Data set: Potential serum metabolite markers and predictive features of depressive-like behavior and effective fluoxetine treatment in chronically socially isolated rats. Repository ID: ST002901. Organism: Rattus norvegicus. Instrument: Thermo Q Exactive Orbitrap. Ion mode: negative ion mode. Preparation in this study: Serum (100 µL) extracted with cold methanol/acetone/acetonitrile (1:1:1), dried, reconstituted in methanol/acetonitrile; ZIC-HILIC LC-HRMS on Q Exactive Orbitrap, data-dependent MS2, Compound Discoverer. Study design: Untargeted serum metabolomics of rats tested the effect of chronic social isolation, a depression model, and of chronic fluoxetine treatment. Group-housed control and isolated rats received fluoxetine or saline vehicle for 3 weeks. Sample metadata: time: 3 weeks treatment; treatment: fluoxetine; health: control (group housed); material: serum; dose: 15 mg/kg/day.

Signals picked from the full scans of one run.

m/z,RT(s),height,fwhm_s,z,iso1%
187.0427,1045,5.1e4,66,1,9
89.0344,1045,4.4e4,26,-,-
224.9997,1045,3.8e4,176,-,-
204.0487,1045,1.5e4,50,-,-
186.0463,1045,1.5e4,70,-,-
187.0087,1045,1.5e4,33,-,-
171.9873,1045,1.3e4,99,-,-
240.9469,1045,1.2e4,46,-,-
130.9588,1045,9.0e3,80,-,-
174.0028,1048,2.7e5,166,-,-
118.9054,1048,2.4e5,10,-,-
116.9085,1048,2.3e5,26,-,-
159.1036,1048,1.2e4,444,-,-
114.9354,1048,1.1e4,268,-,-
121.0057,1048,8.8e3,129,-,-
126.9372,1051,5.2e5,27,-,-
103.0412,1051,4.9e5,76,-,-
101.0254,1051,3.0e5,37,-,-
86.0002,1051,1.6e5,70,-,-
73.9707,1051,8.4e4,215,-,-
96.9704,1051,5.4e4,438,-,-
242.0521,1051,3.6e4,53,-,-
211.0843,1051,3.2e4,13,-,-
129.0206,1051,2.2e4,33,-,-
148.0449,1051,1.2e4,60,-,-
77.0156,1051,1.2e4,26,-,-
136.0527,1051,9.1e3,93,-,-
71.0139,1055,8.8e4,56,-,-
170.8341,1055,1.4e4,20,-,-
168.8372,1055,1.1e4,80,-,-
116.9085,1058,2.3e5,27,-,-
89.0476,1058,6.7e4,46,-,-
215.0105,1058,9.1e3,53,-,-
217.0302,1061,1.2e4,76,-,-
161.0942,1065,1.8e5,13,-,-
197.9638,1065,4.1e4,489,-,-
88.9887,1065,1.2e4,43,-,-
80.9172,1065,1.1e4,53,-,-
78.9594,1065,9.8e3,122,-,-
365.1091,1065,8.3e3,13,-,-
217.1197,1068,1.8e4,13,-,-
148.9198,1068,1.2e4,106,-,-
127.0040,1068,8.5e3,63,-,-
89.0102,1071,1.2e4,53,-,-
162.0206,1071,9.7e3,166,-,-
144.9245,1071,9.1e3,172,-,-
293.1352,1075,3.1e4,23,-,-
77.0156,1075,1.5e4,17,-,-
175.0062,1075,1.2e4,93,-,-
306.9991,1075,1.2e4,90,-,-
89.0028,1081,6.1e4,30,-,-
147.9403,1081,1.2e4,76,-,-
126.9372,1085,5.0e5,36,-,-
75.0090,1085,3.7e5,33,-,-
91.0293,1085,2.2e5,63,-,-
121.0308,1085,1.2e5,446,-,-
215.0334,1085,4.4e4,56,-,-
352.8533,1085,1.7e4,46,-,-
293.0488,1085,1.4e4,60,-,-
89.0373,1085,1.3e4,50,-,-
308.9963,1085,1.3e4,13,-,-
157.0879,1085,1.3e4,292,-,-
342.9571,1085,9.7e3,50,-,-
340.9601,1085,8.5e3,53,-,-
103.0411,1088,4.4e5,66,-,-
187.1095,1088,1.1e5,13,-,-
131.0726,1088,9.9e4,613,-,-
375.1383,1088,8.3e4,13,1,14
230.1261,1088,6.4e4,13,-,-
89.0339,1088,4.6e4,36,-,-
315.1653,1088,4.0e4,13,-,-
138.8613,1088,2.6e4,80,-,-
407.0757,1088,2.0e4,10,-,-
443.1258,1088,1.9e4,13,-,-
419.1648,1088,1.6e4,10,-,-
115.0221,1088,1.6e4,209,-,-
392.1283,1088,1.3e4,17,-,-
233.1549,1088,8.8e3,80,-,-
101.9820,1091,1.7e4,86,-,-
177.0129,1091,1.2e4,109,-,-
88.0412,1091,1.1e4,60,-,-
127.0041,1091,9.8e3,103,-,-
162.8401,1095,2.2e5,13,-,-
77.0156,1098,1.3e4,23,-,-
89.0225,1101,2.6e5,56,-,-
129.0206,1101,2.8e4,30,-,-
274.1520,1101,2.3e4,23,-,-
68.9957,1101,1.7e4,265,-,-
269.0253,1101,1.0e4,103,-,-
246.1460,1105,1.6e4,13,-,-
136.9109,1105,1.2e4,83,-,-
89.0070,1105,1.1e4,33,-,-
386.8408,1105,8.4e3,43,-,-
132.8691,1108,5.7e5,172,-,-
118.9054,1108,2.2e5,63,-,-
89.0032,1108,5.7e4,23,-,-
89.0151,1108,4.8e4,13,-,-
75.0090,1111,3.8e5,36,-,-
94.0054,1111,1.2e4,46,-,-
180.8795,1111,9.0e3,132,-,-
